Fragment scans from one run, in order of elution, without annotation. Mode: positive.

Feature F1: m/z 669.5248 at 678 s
| m/z | rel. int. |
|---|---|
| 227.1984 | 5 |
| 228.2029 | 5 |
| 323.2541 | 9 |
| 324.2572 | 3 |
| 325.1977 | 5 |
| 365.1359 | 9 |
| 366.1332 | 3 |
| 383.2169 | 5 |
| 385.2328 | 4 |
| 387.2484 | 8 |
| 388.2512 | 4 |
| 401.2299 | 2 |
| 599.4610 | 5 |
| 665.5669 | 3 |
| 666.5568 | 3 |
| 667.4893 | 8 |
| 667.5198 | 8 |
| 669.5241 | 100 |

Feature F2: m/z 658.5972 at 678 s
| m/z | rel. int. |
|---|---|
| 105.0336 | 5 |
| 149.1359 | 6 |
| 163.0607 | 5 |
| 199.1584 | 5 |
| 227.1983 | 5 |
| 231.0588 | 5 |
| 237.1084 | 5 |
| 301.2117 | 5 |
| 309.2794 | 100 |
| 310.2785 | 21 |
| 311.2900 | 17 |
| 312.3011 | 6 |
| 319.1945 | 5 |
| 345.2029 | 7 |
| 345.2335 | 7 |
| 403.2477 | 6 |
| 655.5184 | 7 |
| 656.4979 | 5 |

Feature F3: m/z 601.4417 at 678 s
| m/z | rel. int. |
|---|---|
| 155.1078 | 12 |
| 261.1120 | 11 |
| 289.1357 | 10 |
| 297.2725 | 12 |
| 300.2584 | 10 |
| 303.1927 | 10 |
| 315.1574 | 64 |
| 316.1564 | 15 |
| 317.1710 | 100 |
| 318.1793 | 26 |
| 319.1851 | 77 |
| 320.1936 | 16 |
| 343.2154 | 23 |
| 365.1334 | 28 |
| 366.1380 | 11 |
| 445.3561 | 14 |
| 599.4247 | 85 |
| 601.4437 | 43 |

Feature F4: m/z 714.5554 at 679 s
| m/z | rel. int. |
|---|---|
| 95.0851 | 5 |
| 109.1045 | 5 |
| 133.0870 | 6 |
| 227.2006 | 9 |
| 305.1339 | 4 |
| 307.2714 | 11 |
| 323.2538 | 17 |
| 397.3611 | 4 |
| 401.2277 | 8 |
| 402.2326 | 4 |
| 403.2390 | 4 |
| 429.2747 | 6 |
| 431.2691 | 5 |
| 433.2564 | 5 |
| 711.5100 | 8 |
| 711.5630 | 11 |
| 712.5174 | 5 |
| 714.5545 | 100 |

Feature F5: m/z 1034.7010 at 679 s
| m/z | rel. int. |
|---|---|
| 115.0773 | 8 |
| 221.1380 | 9 |
| 292.2717 | 13 |
| 309.2763 | 26 |
| 370.2499 | 10 |
| 392.3050 | 8 |
| 427.3070 | 8 |
| 513.3956 | 9 |
| 558.4188 | 18 |
| 680.4271 | 8 |
| 1030.7051 | 13 |
| 1031.5684 | 9 |
| 1031.7321 | 44 |
| 1031.8030 | 9 |
| 1032.2257 | 100 |
| 1032.6423 | 15 |
| 1032.7277 | 45 |
| 1034.7013 | 98 |

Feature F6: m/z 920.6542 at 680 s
| m/z | rel. int. |
|---|---|
| 117.0924 | 90 |
| 157.1201 | 60 |
| 175.1337 | 100 |
| 233.1733 | 63 |
| 244.1672 | 36 |
| 291.2195 | 77 |
| 349.2551 | 42 |
| 407.3006 | 53 |
| 483.3588 | 53 |
| 556.3930 | 36 |
| 732.5452 | 53 |
| 795.5451 | 38 |
| 853.5691 | 41 |
| 916.6327 | 53 |
| 917.1216 | 39 |
| 917.6223 | 70 |
| 917.7572 | 50 |
| 920.6415 | 42 |

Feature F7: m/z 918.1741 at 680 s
| m/z | rel. int. |
|---|---|
| 117.0929 | 33 |
| 159.1329 | 32 |
| 175.1314 | 62 |
| 233.1733 | 97 |
| 258.1530 | 27 |
| 262.1993 | 27 |
| 291.2189 | 64 |
| 292.2200 | 31 |
| 337.1048 | 28 |
| 349.2562 | 48 |
| 465.3430 | 42 |
| 680.4760 | 31 |
| 913.6683 | 28 |
| 914.6498 | 33 |
| 915.1353 | 32 |
| 915.6383 | 40 |
| 915.7026 | 78 |
| 916.6202 | 100 |

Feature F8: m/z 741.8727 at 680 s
| m/z | rel. int. |
|---|---|
| 117.0905 | 79 |
| 157.1206 | 39 |
| 175.1328 | 92 |
| 186.1254 | 32 |
| 215.1469 | 33 |
| 233.1739 | 100 |
| 273.1850 | 32 |
| 291.2124 | 38 |
| 302.2057 | 35 |
| 389.2518 | 31 |
| 447.2926 | 55 |
| 505.3329 | 40 |
| 563.3767 | 47 |
| 621.4138 | 33 |
| 679.4630 | 57 |
| 737.4992 | 38 |
| 738.5102 | 29 |
| 739.5807 | 27 |

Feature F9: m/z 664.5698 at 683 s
| m/z | rel. int. |
|---|---|
| 227.2005 | 100 |
| 228.2042 | 16 |
| 325.2036 | 3 |
| 365.1369 | 4 |
| 662.5043 | 2 |

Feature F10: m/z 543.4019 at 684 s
| m/z | rel. int. |
|---|---|
| 105.0669 | 5 |
| 109.0654 | 8 |
| 186.0244 | 6 |
| 233.0743 | 6 |
| 235.1303 | 14 |
| 245.1341 | 5 |
| 249.1030 | 7 |
| 251.1096 | 5 |
| 257.1564 | 6 |
| 259.1284 | 100 |
| 259.1630 | 8 |
| 259.2042 | 5 |
| 260.1310 | 19 |
| 261.1503 | 7 |
| 289.1764 | 10 |
| 337.0988 | 6 |
| 369.2745 | 7 |
| 543.4006 | 52 |

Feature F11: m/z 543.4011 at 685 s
| m/z | rel. int. |
|---|---|
| 97.0666 | 9 |
| 197.1808 | 9 |
| 235.1263 | 22 |
| 245.1644 | 9 |
| 249.1149 | 12 |
| 251.0535 | 8 |
| 251.8801 | 7 |
| 259.1281 | 100 |
| 260.1338 | 18 |
| 261.1419 | 12 |
| 305.1362 | 8 |
| 337.1057 | 8 |
| 346.9143 | 7 |
| 369.3231 | 7 |
| 449.3535 | 8 |
| 475.3445 | 7 |
| 485.3656 | 11 |
| 543.4020 | 18 |

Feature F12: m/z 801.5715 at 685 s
| m/z | rel. int. |
|---|---|
| 115.0735 | 35 |
| 117.0917 | 72 |
| 157.1213 | 47 |
| 175.1258 | 47 |
| 233.1765 | 66 |
| 275.2009 | 29 |
| 380.2455 | 29 |
| 389.2441 | 30 |
| 447.2943 | 38 |
| 496.3384 | 33 |
| 599.4551 | 36 |
| 679.4792 | 36 |
| 745.1852 | 40 |
| 797.6359 | 81 |
| 798.6001 | 62 |
| 798.6565 | 33 |
| 799.5464 | 64 |
| 799.6082 | 100 |

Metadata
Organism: Homo sapiens
Instrument: maXis
Study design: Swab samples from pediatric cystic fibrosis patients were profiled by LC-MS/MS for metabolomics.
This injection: clinical group: pediatric cystic fibrosis; method: maXis LC-MS/MS
Data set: Pediatric CF samples
Accession: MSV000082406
